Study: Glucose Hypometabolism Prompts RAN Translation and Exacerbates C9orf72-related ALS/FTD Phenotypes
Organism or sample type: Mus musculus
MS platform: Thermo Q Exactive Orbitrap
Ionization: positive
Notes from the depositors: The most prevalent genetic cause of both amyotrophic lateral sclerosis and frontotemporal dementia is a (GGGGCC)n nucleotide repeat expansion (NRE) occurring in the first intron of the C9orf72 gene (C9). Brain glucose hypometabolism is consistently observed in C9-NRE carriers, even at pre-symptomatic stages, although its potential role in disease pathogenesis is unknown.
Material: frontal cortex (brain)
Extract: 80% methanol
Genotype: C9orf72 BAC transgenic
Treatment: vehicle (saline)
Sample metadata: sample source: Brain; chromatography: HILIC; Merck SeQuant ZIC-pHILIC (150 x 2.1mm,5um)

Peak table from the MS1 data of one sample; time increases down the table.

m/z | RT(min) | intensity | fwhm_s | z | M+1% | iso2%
334.963 | 7.96 | 5.8e4 | 12 | - | - | -
236.037 | 7.96 | 4.7e4 | 16 | - | - | -
147.076 | 7.96 | 3.8e4 | 39 | - | - | -
251.185 | 7.96 | 3.0e4 | 64 | - | - | -
163.125 | 7.96 | 2.8e4 | 48 | - | - | -
135.002 | 7.98 | 9.5e4 | 16 | - | - | -
172.116 | 7.98 | 9.2e4 | 72 | - | - | -
269.123 | 7.98 | 8.5e4 | 12 | - | - | -
216.123 | 7.98 | 6.4e4 | 11 | - | - | -
235.912 | 7.98 | 4.0e4 | 28 | - | - | -
316.953 | 7.98 | 2.7e4 | 10 | - | - | -
218.936 | 7.98 | 2.4e4 | 11 | - | - | -
192.123 | 8.00 | 9.8e4 | 10 | - | - | -
284.160 | 8.00 | 7.2e4 | 29 | - | - | -
180.101 | 8.00 | 6.5e4 | 39 | - | - | -
246.094 | 8.00 | 4.8e4 | 14 | - | - | -
252.143 | 8.00 | 3.6e4 | 24 | - | - | -
257.099 | 8.00 | 3.0e4 | 15 | - | - | -
274.046 | 8.00 | 2.5e4 | 7 | - | - | -
213.123 | 8.02 | 3.5e5 | 40 | 1 | 11 | -
112.087 | 8.02 | 3.1e5 | 69 | - | - | -
134.117 | 8.02 | 2.9e5 | 15 | 1 | 9 | -
152.070 | 8.02 | 2.8e5 | 12 | 1 | 8 | -
161.107 | 8.02 | 9.4e4 | 30 | - | - | -
228.084 | 8.02 | 7.1e4 | 10 | - | - | -
173.092 | 8.02 | 4.9e4 | 62 | - | - | -
400.243 | 8.02 | 4.4e4 | 46 | - | - | -
128.082 | 8.02 | 4.1e4 | 66 | - | - | -
245.082 | 8.02 | 4.1e4 | 21 | - | - | -
170.117 | 8.02 | 3.4e4 | 10 | - | - | -
99.080 | 8.02 | 2.9e4 | 12 | - | - | -
290.268 | 8.02 | 2.8e4 | 52 | - | - | -
257.149 | 8.02 | 2.6e4 | 20 | - | - | -
186.112 | 8.02 | 2.6e4 | 33 | - | - | -
500.281 | 8.02 | 2.5e4 | 16 | - | - | -
92.070 | 8.02 | 2.5e4 | 24 | - | - | -
132.076 | 8.04 | 2.8e5 | 29 | - | - | -
212.127 | 8.04 | 2.7e5 | 27 | 1 | 14 | 14
215.138 | 8.04 | 2.5e5 | 12 | 1 | 10 | -
126.055 | 8.04 | 2.3e5 | 243 | - | - | -
137.071 | 8.04 | 1.6e5 | 19 | - | - | -
228.097 | 8.04 | 1.4e5 | 11 | - | - | -
129.066 | 8.04 | 5.2e4 | 69 | - | - | -
142.086 | 8.04 | 4.8e4 | 54 | - | - | -
601.333 | 8.04 | 4.3e4 | 22 | - | - | -
252.015 | 8.04 | 4.1e4 | 16 | - | - | -
133.076 | 8.04 | 3.9e4 | 24 | - | - | -
156.102 | 8.04 | 3.3e4 | 25 | - | - | -
230.033 | 8.04 | 3.1e4 | 7 | - | - | -
209.128 | 8.04 | 2.9e4 | 26 | - | - | -
227.069 | 8.04 | 2.3e4 | 63 | - | - | -
217.118 | 8.06 | 3.6e5 | 12 | 1 | 10 | -
119.083 | 8.06 | 5.7e4 | 6 | - | - | -
359.228 | 8.06 | 3.6e4 | 10 | - | - | -
405.198 | 8.06 | 3.3e4 | 24 | - | - | -
127.061 | 8.06 | 2.9e4 | 12 | - | - | -
184.108 | 8.06 | 2.8e4 | 68 | - | - | -
158.165 | 8.06 | 2.7e4 | 48 | - | - | -
115.063 | 8.06 | 2.3e4 | 10 | - | - | -
287.116 | 8.08 | 1.7e5 | 10 | 1 | 17 | -
146.165 | 8.08 | 1.6e5 | 44 | - | - | -
118.090 | 8.08 | 1.2e5 | 11 | - | - | -
118.082 | 8.08 | 1.2e5 | 10 | - | - | -
279.062 | 8.08 | 4.8e4 | 7 | - | - | -
239.138 | 8.08 | 4.0e4 | 17 | - | - | -
260.052 | 8.08 | 3.7e4 | 23 | - | - | -
275.159 | 8.08 | 3.5e4 | 8 | - | - | -
134.060 | 8.08 | 3.5e4 | 21 | - | - | -
149.059 | 8.08 | 3.4e4 | 21 | - | - | -
314.170 | 8.08 | 3.0e4 | 16 | - | - | -
605.829 | 8.08 | 2.8e4 | 17 | - | - | -
262.090 | 8.08 | 2.7e4 | 10 | - | - | -
243.160 | 8.08 | 2.6e4 | 7 | - | - | -
684.200 | 8.08 | 2.5e4 | 66 | - | - | -
134.071 | 8.08 | 2.4e4 | 53 | - | - | -
139.086 | 8.10 | 6.0e4 | 40 | - | - | -
271.053 | 8.10 | 3.7e4 | 7 | - | - | -
233.112 | 8.10 | 3.3e4 | 7 | - | - | -
311.178 | 8.10 | 2.8e4 | 21 | - | - | -
337.159 | 8.10 | 2.8e4 | 8 | - | - | -
161.071 | 8.10 | 2.6e4 | 52 | - | - | -
171.089 | 8.10 | 2.3e4 | 14 | - | - | -
116.065 | 8.12 | 2.3e5 | 13 | - | - | -
163.053 | 8.12 | 2.2e5 | 16 | - | - | -
116.067 | 8.12 | 2.0e5 | 5 | - | - | -
162.050 | 8.12 | 8.1e4 | 11 | - | - | -
188.054 | 8.12 | 6.9e4 | 17 | - | - | -
137.107 | 8.12 | 5.5e4 | 64 | - | - | -
194.048 | 8.12 | 5.2e4 | 12 | - | - | -
131.118 | 8.12 | 3.8e4 | 31 | - | - | -
126.102 | 8.12 | 3.6e4 | 64 | - | - | -
153.066 | 8.12 | 3.5e4 | 68 | - | - | -
136.042 | 8.12 | 3.3e4 | 11 | - | - | -
200.175 | 8.12 | 2.7e4 | 12 | - | - | -
112.039 | 8.12 | 2.6e4 | 58 | - | - | -
196.003 | 8.12 | 2.5e4 | 38 | - | - | -
312.122 | 8.12 | 2.5e4 | 6 | - | - | -
195.121 | 8.14 | 1.9e5 | 23 | - | - | -
113.071 | 8.14 | 1.8e5 | 18 | - | - | -
270.144 | 8.14 | 1.7e5 | 16 | - | - | -
